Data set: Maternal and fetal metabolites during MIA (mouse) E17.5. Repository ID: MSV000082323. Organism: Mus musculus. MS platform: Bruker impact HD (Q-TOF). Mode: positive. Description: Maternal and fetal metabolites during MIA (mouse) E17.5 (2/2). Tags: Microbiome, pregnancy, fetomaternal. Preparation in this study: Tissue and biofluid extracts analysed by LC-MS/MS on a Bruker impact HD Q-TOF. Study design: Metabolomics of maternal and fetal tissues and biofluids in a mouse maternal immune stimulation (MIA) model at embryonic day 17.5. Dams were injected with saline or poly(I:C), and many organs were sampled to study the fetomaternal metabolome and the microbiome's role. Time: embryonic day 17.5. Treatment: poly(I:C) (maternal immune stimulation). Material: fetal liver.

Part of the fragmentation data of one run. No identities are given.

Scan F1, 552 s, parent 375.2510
97.0998:11 121.9907:8 142.0236:12 184.0730:9 186.0349:17 190.9627:4 201.0045:6 212.1425:8 230.0961:7 230.9788:7 241.1007:7 247.0874:9 267.2097:8 271.1662:9 272.9787:9 295.7986:9 313.0404:6 336.9760:7 355.2157:6 361.6792:10 373.2229:21 375.2527:100

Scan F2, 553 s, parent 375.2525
95.0847:7 132.0072:6 135.0499:12 177.0357:9 184.0732:8 191.0668:8 218.9516:11 230.9253:10 243.0932:7 289.1507:8 297.9980:9 316.9551:6 317.9612:6 320.0321:7 322.8789:10 325.7309:6 328.0982:9 329.9636:10 344.1587:9 355.2268:7 373.2350:6 375.2504:100

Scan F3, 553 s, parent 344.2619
81.0719:4 83.0874:7 95.0847:6 116.0454:5 131.0007:9 137.1314:4 145.0308:4 150.0984:4 151.1413:5 184.0455:4 192.8555:5 224.0027:6 240.2726:18 241.2219:4 242.2726:4 255.2173:7 274.9894:4 298.2674:11 340.1563:4 342.2151:8 342.2737:4 344.2631:100

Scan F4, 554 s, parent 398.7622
86.0944:20 155.0652:21 163.0119:20 179.1799:17 184.0762:36 255.1311:15 277.1619:17 300.0611:19 313.2021:23 319.1895:53 331.2193:61 332.2201:20 333.0386:20 335.1996:21 337.2076:100 338.1943:15 339.1729:17 339.2216:87 355.2165:27 356.2301:19 357.2343:16 398.7631:37

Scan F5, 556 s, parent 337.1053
121.1017:7 130.9958:6 133.0870:6 141.0661:7 150.0612:6 172.9550:13 181.1613:7 193.0932:12 197.0163:6 199.0074:8 245.2305:16 261.1938:9 275.0616:9 289.1062:6 292.6807:9 298.2350:11 299.1410:10 303.6819:9 315.1985:12 331.2270:15 335.1977:7 337.1059:100

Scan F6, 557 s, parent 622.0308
170.9770:3 184.0736:11 191.8241:4 244.9296:4 266.9802:3 331.9523:3 351.9547:4 393.9781:5 415.9745:3 455.9924:6 459.1392:3 474.7017:3 483.0446:3 502.8498:3 519.7503:3 539.9948:6 607.8176:3 619.3611:6 619.4236:3 620.3762:3 620.4395:3 622.0304:100

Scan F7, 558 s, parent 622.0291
86.0977:3 133.1007:4 157.1061:4 184.0703:9 206.9678:4 247.9273:5 289.9462:5 309.9419:7 393.9761:6 415.9768:4 455.9893:8 475.9940:5 477.9879:5 505.1722:3 510.6729:4 540.0043:11 558.0259:4 594.9644:3 619.3786:4 619.4368:7 620.3910:5 622.0316:100

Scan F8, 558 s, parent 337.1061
167.1169:8 169.0156:7 205.1274:7 220.9642:8 254.9761:4 259.0504:6 263.2290:5 293.2164:4 294.8877:5 296.9168:6 303.1339:4 335.1111:7 335.1358:6 335.1964:7 337.1087:100

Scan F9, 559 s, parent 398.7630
81.0655:8 124.9979:13 184.0757:16 201.0387:8 226.1647:9 258.0055:8 281.1363:8 289.9105:8 319.1944:16 331.2115:12 331.2707:8 337.2078:100 338.2145:26 339.1833:10 339.2227:34 351.1638:9 354.9070:10 355.2222:9 357.2257:16 378.0170:10 394.0865:10 397.0419:9

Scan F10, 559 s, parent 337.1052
118.0810:7 141.1621:7 178.0192:7 181.0290:8 201.8541:8 203.0043:5 230.2089:8 233.0699:6 276.9927:4 279.1331:5 288.8584:9 295.2216:6 321.2034:7 335.1955:5 337.1079:100

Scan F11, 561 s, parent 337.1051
139.0117:8 139.0393:6 157.0094:6 166.0892:5 173.0827:5 184.0723:4 190.9660:6 202.0233:7 203.0623:6 212.0691:7 212.9584:5 227.1271:7 243.0228:9 247.0828:4 258.1145:21 272.0913:9 293.1775:6 309.0407:6 311.1888:9 317.1680:6 335.3050:14 337.1063:100

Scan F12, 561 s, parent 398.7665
83.0887:14 86.0987:15 118.0614:12 119.0209:13 123.1151:13 161.0673:13 181.0305:12 238.8805:15 243.1338:17 265.2689:15 313.2091:29 319.1978:18 331.2124:31 337.2082:100 338.2051:31 339.2213:42 355.2126:31 357.2295:25 358.2359:18 379.0084:16 379.2983:15 398.7646:73

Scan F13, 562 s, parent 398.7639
123.1181:8 124.9997:25 137.1331:10 143.0186:10 163.0157:17 171.1291:10 184.0763:19 203.1231:10 277.1500:8 313.2029:8 331.2206:26 332.2167:20 337.2050:100 338.2078:15 339.1848:8 339.2220:39 351.1656:16 357.2363:40 379.3150:12 391.4204:8 397.2480:18 398.7632:17

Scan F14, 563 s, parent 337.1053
80.9419:4 83.0840:7 86.9748:7 125.0259:6 165.0498:7 203.0464:3 207.1399:5 217.0774:4 221.0993:5 229.0562:3 247.1797:7 266.1208:5 281.0535:4 295.1061:6 298.9756:4 307.1691:5 326.1861:6 331.2336:4 335.2074:9 337.1039:100

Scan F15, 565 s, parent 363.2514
95.0488:7 130.9992:7 152.0596:4 155.0358:7 156.0866:7 194.0977:6 243.0901:4 252.9869:6 259.1633:5 263.2564:13 264.9101:6 275.0823:5 279.2220:3 281.0672:9 288.9179:9 327.0188:6 327.4014:3 338.6569:7 361.2495:6 361.2948:6 363.2519:100

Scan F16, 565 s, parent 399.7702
137.1316:11 180.9562:12 184.0742:15 223.9973:11 227.1859:17 295.1944:15 313.2046:39 318.3120:11 319.1899:23 331.2167:42 337.2071:100 338.2092:28 339.2224:98 340.0893:12 340.2254:28 343.2215:11 355.2147:22 357.2256:21 379.3072:12 385.3232:13 397.7321:11 399.7708:60

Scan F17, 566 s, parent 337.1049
166.0729:13 180.0724:8 190.9311:7 194.1394:11 202.0840:6 221.1145:7 251.0663:10 267.0016:13 270.2470:7 293.2242:6 294.1282:6 301.2650:12 308.9043:10 311.8729:10 335.1078:10 335.1888:21 335.2580:9 337.1063:100

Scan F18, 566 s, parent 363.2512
133.0679:5 152.0677:3 163.0428:7 165.0729:7 172.9558:7 175.1511:7 232.8263:8 273.0103:6 307.1605:7 317.9673:7 321.1394:6 325.9235:9 333.2505:6 341.3099:6 343.2538:4 344.4007:5 349.1510:6 361.1425:5 361.2353:8 361.2793:6 363.2495:100

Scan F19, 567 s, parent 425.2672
85.0287:73 86.0296:9 95.0836:9 128.8772:14 144.1012:19 163.0037:9 163.0445:9 184.0724:24 256.9807:9 267.2703:11 271.1354:9 302.1951:9 328.1363:9 331.2043:11 355.2054:9 362.2065:12 369.2945:24 381.1441:10 385.1963:11 399.7751:16 405.2672:11 425.2698:100

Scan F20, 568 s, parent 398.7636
98.9723:10 100.0859:10 109.0989:9 124.0487:11 132.0685:10 163.0153:22 171.1158:17 311.1768:10 319.1906:41 320.9585:13 331.2139:39 337.2083:100 338.2073:31 339.2214:49 349.2201:17 355.2143:13 356.2119:10 357.2304:12 371.2948:12 384.7051:12 396.2789:9 397.2107:14

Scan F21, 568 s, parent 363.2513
130.9831:4 133.0645:8 142.0251:5 166.0628:3 167.0234:4 184.0719:4 189.1305:10 195.1325:4 196.9601:6 208.9342:5 221.1188:6 232.0783:4 245.0282:5 261.0959:4 294.9405:5 321.8798:4 327.2688:4 329.1522:6 361.1810:11 361.2672:7 363.2513:100

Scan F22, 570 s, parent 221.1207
82.9807:7 83.0504:9 91.0550:21 93.0682:7 117.0724:11 155.0842:8 157.9866:8 159.0706:14 162.0326:5 164.0438:8 169.9580:7 194.0648:10 201.1699:7 209.0508:7 211.1143:13 221.1231:100

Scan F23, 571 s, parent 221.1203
81.0683:13 92.0599:5 93.0695:4 100.9843:5 131.0027:12 132.0060:5 133.1048:7 143.0886:8 149.1053:9 150.0190:6 153.0067:5 155.0837:5 157.0732:6 159.1173:5 167.0317:15 171.0502:5 187.1523:5 208.1111:5 221.1207:100

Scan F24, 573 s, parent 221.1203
107.0834:6 115.0518:7 118.0412:11 131.0033:7 155.9327:9 161.0570:12 167.0213:9 192.0400:10 197.0479:7 207.0591:7 209.0502:6 209.0825:5 221.1189:100

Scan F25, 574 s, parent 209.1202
83.0842:10 98.9747:22 106.0717:10 119.0837:9 131.0066:34 131.0849:12 134.9972:7 150.0227:9 162.0058:8 166.0658:14 167.0227:33 172.0889:5 185.0333:9 190.0183:10 209.1192:100

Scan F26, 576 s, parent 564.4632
88.0749:2 167.0366:2 175.1111:3 209.1244:2 221.1240:2 265.1435:2 270.2807:17 271.2867:5 282.2767:2 300.0453:2 310.3118:2 321.2035:8 393.7855:2 398.2580:4 398.7662:1 399.7669:2 407.7695:2 409.7418:2 436.1964:2 478.3266:3 546.4494:3 564.4619:100

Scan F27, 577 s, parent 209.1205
74.9753:9 84.9577:7 99.0822:7 111.0795:7 112.9707:5 116.9896:8 122.9568:10 131.0027:13 131.0269:8 137.0185:14 149.0151:17 160.1025:5 161.1337:7 161.9937:7 163.0960:7 167.0248:15 172.1026:15 172.2150:10 180.0259:6 200.1084:10 201.0370:7 209.1198:100

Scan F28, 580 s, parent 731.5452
124.9994:4 184.0739:100 185.0794:5 377.2675:80 378.2707:18 379.2739:3 551.4025:2 731.5398:4

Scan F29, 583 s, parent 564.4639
163.0155:1 175.1128:2 181.0931:1 191.0660:1 209.0830:2 265.1455:4 270.2816:22 271.2883:4 288.2838:2 310.3123:2 321.2087:6 322.2120:2 337.2008:2 359.2518:1 386.7609:2 434.8845:1 479.3271:1 518.1141:1 547.4542:2 561.3455:1 562.5451:1 564.4625:100

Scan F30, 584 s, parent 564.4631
81.0183:2 128.0470:3 137.0595:2 175.1109:2 184.0587:2 184.0787:2 193.1278:3 221.1132:3 258.0099:2 265.1479:4 270.2804:42 271.2842:12 282.2818:3 310.3156:4 321.2080:14 322.2099:4 359.1881:2 426.9428:2 478.3174:2 515.3134:2 547.4484:2 564.4625:100

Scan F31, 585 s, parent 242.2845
85.0630:7 85.1014:10 129.0708:8 131.0017:10 140.9892:9 175.1524:8 210.8826:9 213.8876:9 219.0509:11 232.8654:6 242.2820:100

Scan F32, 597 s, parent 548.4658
108.0045:2 184.0757:6 197.9729:2 203.1434:6 207.9648:2 219.1751:43 220.1794:6 221.1794:2 240.1117:2 269.0927:2 270.2811:40 271.2828:7 288.2950:3 311.1913:2 329.2033:2 478.3285:3 506.3607:2 522.2222:2 545.3642:3 546.3046:2 546.5182:2 548.4695:100

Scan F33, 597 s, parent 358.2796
76.0157:4 81.0640:5 87.0252:6 95.0845:11 97.0983:9 134.0289:5 150.1115:4 165.1679:6 167.1504:6 185.0818:5 211.1502:6 213.1824:6 254.2832:25 269.2334:8 311.1942:6 312.2805:13 335.1555:6 338.3481:11 342.2476:14 354.2518:4 356.2811:5 358.2750:100

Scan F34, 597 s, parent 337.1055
82.0262:10 149.0096:13 154.9429:12 159.9419:12 186.1166:18 240.2328:11 241.0481:11 254.2916:11 263.1093:10 271.2024:9 276.0756:13 276.9375:13 281.1911:19 283.1017:10 296.1368:18 303.3749:10 311.1943:10 329.2067:12 330.2043:10 335.1880:10 335.2536:46 337.1074:100

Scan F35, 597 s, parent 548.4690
136.0877:1 184.0727:3 203.1444:3 204.1491:3 219.1769:34 220.1813:5 270.2807:25 271.2843:8 272.2868:2 286.2786:1 293.1596:1 305.2103:3 310.9651:1 311.1910:3 329.2003:2 411.7791:1 459.8148:1 528.0081:1 532.2908:1 546.3670:2 546.4504:2 548.4692:100

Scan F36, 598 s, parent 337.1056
82.9426:7 107.0858:7 129.0585:9 197.1244:6 206.9254:6 210.1296:10 240.2321:9 254.1155:12 255.1872:13 272.2813:6 292.8306:5 296.0522:9 311.1875:6 319.2452:9 329.2099:11 335.1204:5 335.2620:23 335.3047:7 337.1057:100

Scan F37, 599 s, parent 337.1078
133.0893:12 172.0370:8 195.0194:8 195.2105:10 232.9097:7 253.0773:8 294.2073:7 309.8751:6 311.1927:12 329.2006:7 330.1937:5 335.2232:6 335.2626:13 337.1056:100

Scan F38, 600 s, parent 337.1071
83.0845:5 128.1112:13 133.0857:17 139.1143:12 153.0980:9 221.1182:8 262.9637:11 291.8486:10 299.2003:14 306.1288:13 311.1980:7 335.2204:7 335.2512:12 337.1050:100

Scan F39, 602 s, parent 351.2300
118.0688:4 123.1117:5 124.9257:7 124.9986:6 135.0665:4 140.9830:4 174.1528:4 184.0754:34 231.1541:4 239.2365:4 264.2335:4 264.2683:12 279.2292:6 295.1158:4 301.2011:6 305.1503:4 313.2076:7 343.2875:12 344.3109:4 345.2453:5 349.2383:10 351.2299:100

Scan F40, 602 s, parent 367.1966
119.0821:11 123.0089:11 181.0552:14 184.0733:16 191.1810:11 200.8349:12 208.0643:11 264.2616:18 277.0969:10 284.2953:9 295.1941:12 302.2088:14 314.2000:10 314.2386:19 327.9027:13 329.2521:10 347.1636:18 357.2761:12 357.8002:11 365.1104:12 365.1438:16 367.1945:100

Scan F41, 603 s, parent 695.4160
184.0737:2 219.1814:1 323.1467:1 357.2293:1 362.2583:2 367.1941:21 368.1968:6 371.2170:1 385.2002:3 417.2221:2 427.2198:2 535.3882:3 535.8824:2 537.2100:1 555.8915:1 612.3265:4 641.3304:4 643.3348:1 692.3975:1 692.5045:1 693.3853:3 695.4142:100

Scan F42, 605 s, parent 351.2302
77.0006:10 81.0718:8 85.0994:8 117.0627:6 131.0872:6 184.0736:100 185.0715:14 203.1332:6 239.2345:6 243.8983:7 255.1747:7 256.2578:7 264.2289:6 264.2715:65 295.2099:10 309.2046:8 311.1462:7 313.1952:6 329.1896:6 343.2879:30 343.7897:21 351.2287:96

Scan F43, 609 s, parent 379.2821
81.9133:3 131.0842:9 135.1174:6 161.0091:4 184.0760:6 197.1414:8 205.0304:5 215.1797:3 223.2392:3 245.0512:6 269.1626:6 284.9163:9 340.2730:5 346.1700:6 346.2572:7 355.2664:7 357.2008:4 361.2004:7 368.7087:8 377.1857:4 377.2300:4 379.2836:100

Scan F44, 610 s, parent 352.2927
81.0662:4 86.0960:3 95.0147:7 95.0878:5 135.1170:4 149.0997:4 171.0381:5 184.0391:5 184.0739:100 215.8902:4 239.2424:4 245.2270:4 256.2599:6 264.2686:66 265.2705:10 298.7523:3 308.0241:4 317.2549:4 331.3031:6 339.2195:4 343.2865:20 343.7887:11

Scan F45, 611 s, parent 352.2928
82.0695:4 83.0856:3 85.1015:5 86.0951:7 109.0996:3 125.0010:9 128.9566:3 184.0489:4 184.0753:100 185.0758:7 186.0793:3 239.2408:4 256.2687:5 264.2706:47 265.2725:14 297.9333:3 308.1985:3 310.1378:3 343.2543:6 343.2843:25 343.7892:4 344.2879:6

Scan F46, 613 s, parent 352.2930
78.0035:4 85.9954:7 86.0935:12 99.0635:11 124.9995:34 184.0217:8 184.0732:96 185.0799:16 224.1728:6 239.2385:7 256.2600:9 264.2296:9 264.2697:100 265.2686:20 293.1468:5 319.2950:5 331.3029:9 339.2346:7 343.2858:30 343.7952:6 344.1029:6 344.2902:5

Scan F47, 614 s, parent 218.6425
77.0067:7 81.0640:7 93.0212:14 98.9748:24 109.1029:11 112.9897:9 130.9932:9 135.1120:11 135.9257:12 137.1310:7 149.0101:31 149.1314:5 160.9641:7 167.0225:20 168.0289:10 198.1260:19 202.1265:8 206.0323:11 207.0944:15 207.1315:100 216.1334:23 217.0802:8

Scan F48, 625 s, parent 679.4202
110.0752:1 125.0013:2 145.0996:1 184.0307:1 184.0749:25 185.0751:1 188.8562:1 201.1664:1 206.1294:1 219.1794:1 225.9617:1 267.1235:1 369.1402:1 371.2680:1 409.7556:1 449.3354:1 460.6832:1 499.1875:1 536.4187:1 546.4406:1 677.4047:6 679.4183:100

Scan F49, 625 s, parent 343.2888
86.1063:10 133.1002:11 171.9787:14 184.0281:5 184.0744:100 185.0755:6 190.9766:10 193.0367:12 215.0399:8 231.8690:7 240.2626:7 256.2519:8 256.2786:9 257.9051:9 264.2695:62 265.2735:13 266.1855:6 283.1696:6 300.3315:10 301.2734:6 341.2294:28 343.2873:15

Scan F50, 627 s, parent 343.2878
115.0353:11 124.1123:9 125.0025:18 137.1215:9 163.1088:12 184.0722:100 203.0809:8 203.1784:9 233.1816:10 239.1676:10 264.2665:63 265.2677:15 266.2972:10 267.2635:8 267.7961:9 298.2951:13 318.1791:10 322.1576:18 341.1560:14 341.2100:11 341.2675:11 343.2895:24

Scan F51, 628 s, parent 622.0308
166.0543:3 184.0734:2 220.0370:4 243.8773:3 245.9346:3 246.9175:4 254.8439:3 264.2709:5 265.9459:4 322.9272:3 324.1922:3 393.9677:5 416.1889:3 455.9742:3 468.7615:3 540.0056:5 541.0150:3 558.0258:3 567.5162:3 619.3555:6 620.4020:7 622.0308:100

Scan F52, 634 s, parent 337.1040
142.9105:9 170.0201:6 207.0473:6 207.9928:7 214.0434:11 280.2129:7 288.8891:11 334.8949:7 335.1526:6 335.2487:22 335.2830:7 337.1045:100

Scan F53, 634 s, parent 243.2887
83.0860:50 108.0699:32 126.1267:20 182.9478:27 184.0486:16 203.0747:16 212.1486:47 241.7757:18 243.2867:100

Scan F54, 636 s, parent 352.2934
85.1006:10 86.0979:8 103.0589:6 125.0007:18 184.0413:9 184.0738:100 185.0822:13 222.2223:7 224.1759:5 236.2144:6 239.2325:10 256.2593:10 264.2685:100 265.2710:6 291.9182:8 331.3026:19 343.2873:27 343.3701:6 343.7891:22 344.2934:15 349.3114:10 350.2774:7

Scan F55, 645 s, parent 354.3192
86.0953:5 96.0789:5 109.1018:6 111.0772:5 125.0003:9 184.0741:100 186.0848:5 240.2489:5 247.2335:6 256.2561:7 264.2702:92 265.2750:12 308.2468:8 312.2508:6 313.2855:7 331.2202:9 331.3041:30 343.2877:22 344.2851:6 349.1982:6 349.3152:8 354.3151:34

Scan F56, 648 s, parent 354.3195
81.0678:7 95.0223:7 99.0709:6 125.0011:25 137.1431:12 141.1139:10 145.1047:8 149.1022:7 184.0728:100 256.2677:31 257.2354:9 264.2705:58 265.2737:22 313.2812:9 314.2960:8 322.7655:8 331.3044:75 339.2806:7 343.2838:20 343.7784:25 350.3198:7 354.3198:67

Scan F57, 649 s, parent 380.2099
115.0547:11 157.0136:11 174.9881:13 183.0420:16 185.0087:25 188.0723:12 189.0055:22 195.0693:24 197.0638:13 199.0042:12 201.0225:16 203.0210:40 337.1716:14 338.3469:14 339.1861:69 339.2226:16 341.1818:15 357.1887:100 358.2080:14 359.1879:35 359.2198:11 378.3030:16

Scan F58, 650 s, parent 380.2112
155.0135:11 163.1214:10 171.0322:11 181.0510:10 185.0069:26 199.0022:12 203.0215:14 213.0420:23 225.0952:13 241.0776:10 255.0907:11 334.0858:20 337.1657:12 339.1856:29 340.1784:13 341.1813:30 355.1898:10 357.1946:100 358.1976:19 359.1869:23 378.2961:11 380.2110:11

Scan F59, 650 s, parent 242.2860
99.1153:5 159.0468:6 234.8928:7 242.2869:100

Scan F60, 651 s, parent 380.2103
139.0040:14 140.0405:12 140.9843:23 153.0194:15 154.9952:13 167.0099:14 174.9892:13 179.0075:12 185.0154:33 186.0201:12 189.0080:43 198.9973:14 199.0270:15 243.1704:12 299.1957:15 311.0568:15 339.1794:22 348.7958:16 357.1962:100 358.1966:21 358.9693:19 359.1982:21

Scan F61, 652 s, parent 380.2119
131.0009:33 171.0357:12 174.9920:21 185.0101:14 189.0053:35 199.0289:12 203.0217:17 221.0621:15 242.0570:13 278.8452:12 301.0268:11 308.0075:12 335.3032:14 337.1721:17 339.1056:12 339.1897:36 342.1855:22 357.1941:100 358.1926:13 359.1942:38 360.1468:11 377.7164:14

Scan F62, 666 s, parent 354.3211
75.0240:13 86.0953:9 95.0175:8 117.0753:7 125.0006:21 129.0733:8 131.0885:8 132.0907:8 135.1222:8 177.0494:10 184.0731:100 264.2704:27 265.3117:9 313.2983:16 313.7659:8 331.2986:63 332.2856:10 332.3039:14 343.2844:33 343.7654:11 343.7888:11 354.3187:90

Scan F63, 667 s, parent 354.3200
75.0271:17 83.9318:8 89.0429:8 93.0400:18 95.0097:13 101.0421:8 117.0743:21 124.9984:15 129.0728:11 131.0684:9 131.0887:15 135.0870:10 147.0865:9 184.0263:9 184.0741:100 185.0761:9 252.0298:10 264.2723:36 310.3063:11 331.3022:48 332.3044:13 354.3177:77
